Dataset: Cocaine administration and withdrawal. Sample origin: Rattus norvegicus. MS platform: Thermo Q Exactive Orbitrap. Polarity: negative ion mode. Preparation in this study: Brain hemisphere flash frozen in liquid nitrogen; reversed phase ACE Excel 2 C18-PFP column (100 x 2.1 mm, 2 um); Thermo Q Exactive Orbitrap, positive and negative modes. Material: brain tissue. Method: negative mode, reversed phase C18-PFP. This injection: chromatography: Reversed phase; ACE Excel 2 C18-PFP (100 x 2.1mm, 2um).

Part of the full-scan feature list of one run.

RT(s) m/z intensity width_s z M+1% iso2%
98 344.1 5.9e4 2 1 22 17
99 157.1 5.5e4 2 1 10 -
99 437.3 6.7e4 2 1 18 -
100 933.4 7.9e4 2 1 47 16
100 250.1 6.6e4 2 1 13 8
101 369.1 6.6e4 2 1 19 -
102 238.1 2.5e5 2 1 16 3
104 362.2 5.6e4 2 1 21 8
105 267.0 2.2e5 2 1 15 7
105 416.2 8.7e4 2 1 23 8
105 279.1 8.2e4 2 1 16 -
106 426.1 5.7e4 2 1 22 -
107 585.0 4.2e5 2 1 26 7
107 369.1 8.8e4 2 - - -
107 584.4 5.6e4 2 - - -
107 292.1 4.4e5 2 1 14 2
108 395.1 8.5e4 2 1 19 9
109 233.0 7.5e5 2 1 10 6
110 296.1 7.4e4 2 1 19 -
111 352.1 1.0e5 2 1 20 9
112 411.2 8.0e4 2 1 22 -
113 453.2 1.2e5 2 1 25 5
113 499.2 1.0e5 2 1 18 10
113 172.1 1.0e6 2 1 11 1
114 171.3 7.6e4 3 - - -
114 245.2 5.4e4 2 1 16 5
114 311.1 5.3e4 2 1 19 -
115 164.0 6.2e5 2 1 11 1
116 368.2 6.8e4 2 - - -
116 274.1 3.8e5 2 1 13 6
117 217.0 2.2e5 2 1 10 6
118 222.0 4.6e5 2 1 13 2
118 178.1 1.2e5 2 1 12 3
118 489.1 1.5e5 2 1 25 6
118 266.0 1.1e5 2 1 19 6
118 134.0 6.4e4 2 1 13 -
120 345.1 1.2e5 2 1 17 7
121 313.1 7.8e4 2 1 16 -
122 173.0 1.6e5 2 1 17 19
123 258.0 3.0e5 2 1 12 6
123 235.1 9.7e4 2 1 14 -
123 337.1 5.2e4 3 1 21 6
123 518.2 4.8e5 2 1 26 6
123 777.0 1.1e5 2 1 36 19
126 188.0 4.3e5 2 1 11 1
126 326.1 1.4e5 3 1 17 6
126 144.1 8.6e4 2 1 11 -
126 514.9 7.6e4 2 1 23 6
126 363.1 1.3e5 2 1 14 -
128 875.0 6.9e4 2 1 43 -
128 518.2 6.8e4 2 1 28 -
128 356.1 2.6e6 2 1 18 4
128 712.9 1.3e6 2 1 35 9
128 712.3 2.7e5 3 - - -
128 353.3 8.3e4 2 1 20 -
128 208.1 3.2e6 2 1 11 2
128 564.9 7.4e5 2 1 30 9
128 712.2 1.3e5 3 - - -
128 564.0 1.2e5 2 - - -
128 194.1 6.3e4 2 1 13 -
129 417.1 4.3e5 2 1 28 6
129 722.0 1.9e5 2 1 38 10
129 416.1 1.8e5 2 - - -
129 573.9 1.1e5 1 1 29 -
129 365.1 3.0e5 2 1 22 6
129 559.8 9.1e4 1 1 28 11
130 412.1 2.3e5 2 1 31 5
130 549.2 5.3e4 2 1 33 -
130 568.9 5.3e4 2 1 45 18
130 203.1 2.6e6 2 1 12 1
130 407.0 6.9e5 2 1 24 4
130 544.1 3.2e5 2 1 34 9
130 272.1 1.6e5 2 1 12 5
130 633.3 1.1e5 2 1 54 28
130 427.2 9.3e4 2 1 35 -
130 429.2 8.2e4 3 1 26 9
131 241.2 6.2e4 2 1 13 -
133 356.1 3.4e5 2 1 18 4
133 712.9 6.9e4 1 1 31 -
136 249.1 2.9e5 2 1 14 2
136 499.0 6.4e4 2 1 30 7
136 176.0 1.2e5 3 1 10 -
137 423.2 7.4e4 2 1 25 10
137 194.1 7.5e5 2 1 13 2
137 388.9 5.5e4 2 1 25 -
143 389.1 1.6e5 2 1 18 9
150 380.1 1.7e5 2 1 24 5
154 309.1 1.2e5 2 1 19 7
156 414.2 1.2e5 4 1 25 -
158 389.2 1.1e6 2 1 20 8
158 194.1 1.2e5 2 1 9 -
158 801.1 6.6e4 2 1 39 28
160 422.1 9.9e4 4 1 28 -
163 446.2 2.1e5 2 1 17 9
164 414.1 1.3e6 2 1 21 4
164 828.8 2.7e5 2 1 41 11
164 187.0 1.2e5 2 1 9 6
164 335.2 7.6e4 2 1 15 6
165 400.2 8.8e4 2 1 25 7
168 265.1 6.8e4 2 1 14 -
